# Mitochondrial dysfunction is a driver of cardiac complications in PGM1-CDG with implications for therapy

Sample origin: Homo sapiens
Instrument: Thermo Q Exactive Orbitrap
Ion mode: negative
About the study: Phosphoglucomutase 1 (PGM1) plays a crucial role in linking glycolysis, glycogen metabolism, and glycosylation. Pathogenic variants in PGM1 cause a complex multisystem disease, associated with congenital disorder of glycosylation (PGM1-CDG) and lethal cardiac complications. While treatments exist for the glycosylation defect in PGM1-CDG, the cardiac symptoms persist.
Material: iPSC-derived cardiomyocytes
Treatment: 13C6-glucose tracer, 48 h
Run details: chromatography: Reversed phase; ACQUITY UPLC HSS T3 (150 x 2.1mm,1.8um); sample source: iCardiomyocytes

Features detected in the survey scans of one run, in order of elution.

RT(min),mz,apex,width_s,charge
0.77,116.928,7.0e6,2,-
0.78,87.045,1.3e7,5,1
0.78,73.030,3.9e6,5,-
0.78,101.061,2.6e6,7,-
0.78,86.025,1.2e6,3,-
0.78,72.009,9.2e5,25,-
0.79,100.934,8.4e6,2,-
0.79,116.921,4.9e6,2,-
0.79,132.924,4.1e6,3,-
0.79,99.926,3.8e6,4,-
0.79,114.934,3.0e6,6,-
0.79,131.944,2.2e6,2,-
0.79,113.926,2.0e6,3,-
0.79,216.854,2.0e6,3,-
0.79,118.927,1.9e6,6,-
0.79,234.865,1.5e6,4,-
0.79,200.859,1.4e6,2,-
0.79,230.869,1.1e6,2,-
0.81,159.939,1.3e6,10,-
0.82,141.017,9.9e6,9,-
0.82,174.934,1.3e6,9,-
0.86,158.939,1.0e7,6,-
0.86,112.052,6.4e5,31,-
0.87,140.012,4.8e5,9,-
0.89,155.002,1.3e6,9,-
0.91,235.977,1.6e6,4,-
0.91,378.982,9.2e5,3,-
0.91,188.011,5.0e5,4,-
0.92,187.010,4.4e6,4,1
0.92,377.985,2.9e6,4,-
0.92,376.987,2.6e6,4,-
0.92,335.974,2.0e6,4,-
0.92,236.992,1.0e6,4,1
0.92,363.969,7.4e5,4,-
0.92,258.940,6.8e5,4,1
0.92,334.976,6.5e5,4,-
0.92,174.002,5.6e5,4,-
0.92,321.958,5.5e5,4,-
0.92,329.021,5.5e5,3,-
0.92,362.971,5.1e5,4,-
0.92,379.982,5.1e5,4,-
0.93,114.056,5.6e6,33,-
0.93,343.036,2.2e6,4,1
0.94,316.978,3.8e6,3,-
0.94,318.974,1.4e6,3,-
0.94,269.013,1.3e6,3,-
0.94,303.961,1.3e6,2,-
0.94,314.978,4.9e5,3,-
0.95,283.028,1.1e7,3,1
0.95,317.976,8.5e6,3,1
0.95,399.980,5.1e6,3,1
0.95,398.982,1.9e6,3,-
0.95,467.968,1.0e6,2,-
0.95,284.029,9.5e5,4,1
0.95,433.019,7.1e5,2,-
0.95,351.015,6.7e5,2,-
0.95,400.977,6.6e5,2,-
0.96,127.001,8.0e6,32,1
0.96,481.983,6.5e6,3,1
0.96,87.045,6.5e6,42,-
0.96,480.986,1.5e6,3,-
0.96,415.953,1.1e6,5,-
0.96,563.987,1.1e6,3,-
0.96,367.029,8.9e5,22,-
0.96,645.989,6.4e5,2,-
0.96,562.989,5.2e5,3,-
0.97,291.007,3.5e6,29,1
0.97,373.010,2.5e6,29,-
0.97,209.004,2.1e6,31,-
0.97,497.957,1.8e6,5,1
0.97,579.961,6.9e5,4,-
0.97,496.959,4.8e5,3,-
0.98,455.014,1.4e6,13,1
0.98,537.017,9.3e5,11,-
0.99,141.014,1.6e6,3,-
0.99,470.988,1.2e6,28,-
1.00,388.984,1.2e6,28,-
1.00,306.981,9.6e5,30,-
1.00,169.048,8.8e5,24,-
1.00,552.991,8.1e5,14,1
1.01,701.022,4.8e5,11,-
1.02,307.026,9.7e5,13,-
1.02,716.996,5.8e5,11,-
1.02,155.033,5.0e5,14,-
1.03,173.104,5.7e6,6,-
1.04,365.031,6.4e6,23,1
1.04,447.035,5.8e6,10,1
1.04,463.009,3.9e6,8,1
1.04,470.033,3.2e6,10,1
1.04,797.040,2.6e6,10,1
1.04,381.005,2.4e6,9,-
1.04,143.021,2.1e6,31,-
1.04,404.998,1.9e6,11,1
1.04,529.038,1.5e6,23,1
1.04,127.997,1.4e6,14,-
1.04,879.041,1.2e6,10,1
1.04,478.983,1.0e6,8,1
1.04,829.990,9.7e5,8,1
1.04,611.041,8.9e5,10,1
1.04,961.042,7.5e5,9,1
1.04,709.018,6.6e5,21,1
1.04,911.990,6.5e5,8,-
1.04,805.026,6.2e5,7,-
1.04,693.044,5.6e5,9,1
1.05,715.038,5.2e6,10,1
1.05,299.002,1.4e6,7,1
1.05,545.012,1.3e6,8,1
1.05,627.015,8.9e5,7,1
1.05,666.980,8.8e5,9,1
1.05,383.003,5.5e5,9,-
1.05,772.012,5.1e5,7,2
1.05,779.999,4.9e5,7,2
1.06,551.033,1.4e7,10,1
1.06,212.075,1.1e7,5,-
1.06,500.977,7.1e6,9,1
1.06,813.013,5.7e6,9,1
1.06,238.994,5.6e6,29,1
1.06,977.015,1.4e6,9,1
1.06,926.961,1.2e6,7,1
1.06,516.952,1.1e6,9,1
1.06,854.014,6.4e5,7,2
1.06,634.994,6.3e5,13,-
1.06,560.987,5.9e5,18,-
1.06,862.000,5.7e5,6,1
1.06,338.968,5.0e5,13,-
1.07,567.007,1.6e7,9,1
1.07,156.991,1.5e7,9,1
1.07,649.009,1.1e7,9,1
1.07,582.981,7.7e6,9,1
1.07,731.012,7.6e6,9,1
1.07,633.036,7.4e6,10,1
1.07,746.985,4.1e6,8,1
1.07,828.987,3.7e6,9,-
1.07,895.015,2.9e6,9,1
1.07,910.988,2.4e6,9,-
1.07,680.957,1.9e6,8,-
1.07,598.955,1.6e6,9,1
1.07,762.959,1.4e6,7,1
1.07,844.960,1.3e6,8,1
1.07,992.989,1.0e6,9,1
1.07,227.101,7.8e5,14,-
1.07,903.001,6.3e5,7,1
1.07,944.002,5.7e5,8,1
1.07,738.998,5.6e5,6,-
1.07,619.020,5.4e5,12,-
1.07,1008.962,5.4e5,7,1
1.07,951.988,5.2e5,7,2
1.07,869.987,4.9e5,5,-
1.07,142.020,9.9e6,26,-
1.07,418.974,6.3e6,11,1
1.07,664.983,6.2e6,9,1
1.07,145.098,1.1e6,14,-
1.07,821.000,7.4e5,7,-
1.07,434.948,7.4e5,10,-
1.07,213.086,5.6e5,11,-
1.07,936.015,5.0e5,7,1
1.07,353.083,4.9e5,17,-
1.08,173.104,8.0e6,9,1
1.08,255.107,4.0e6,28,1
1.08,336.970,3.1e6,25,1
1.08,131.083,1.9e6,13,-
1.08,419.113,1.5e6,12,1
1.08,599.094,7.0e5,11,1
1.08,435.088,6.6e5,11,-
1.08,763.098,4.8e5,9,-
1.09,501.117,1.2e6,11,1
1.09,583.120,9.4e5,11,1
1.09,517.091,7.8e5,10,-
1.09,681.096,6.6e5,10,1
1.10,337.110,1.8e6,13,1
1.13,119.035,3.9e6,34,-
1.14,217.003,1.7e6,21,-
1.14,299.006,6.4e5,22,-
1.15,212.075,1.2e7,5,-
1.15,141.014,1.4e6,14,-
1.15,236.065,7.8e5,8,-
1.22,212.075,1.1e7,3,-
1.25,142.975,5.5e5,31,-
1.26,156.991,1.3e7,7,-
1.30,212.075,1.1e7,5,-
1.39,141.014,1.4e6,17,-
1.40,317.976,3.1e6,20,1
1.40,399.979,1.8e6,20,-
1.40,316.978,1.2e6,20,1
1.41,398.982,7.9e5,21,-
1.42,232.975,9.7e5,21,-
1.43,141.020,9.7e5,3,-
1.44,131.046,6.7e6,2,-
1.44,158.939,6.7e5,20,-
1.45,220.119,1.5e6,3,1
1.45,321.080,1.1e6,3,-
1.45,377.055,8.7e5,3,-
1.45,320.033,6.7e5,3,-
1.45,327.100,4.9e5,3,-
1.45,146.082,4.9e5,3,-
1.45,393.029,4.8e5,3,-
1.46,156.028,3.6e6,3,1
1.46,186.038,2.7e6,3,1
1.46,309.067,2.2e6,3,1
1.46,295.052,2.1e6,3,-
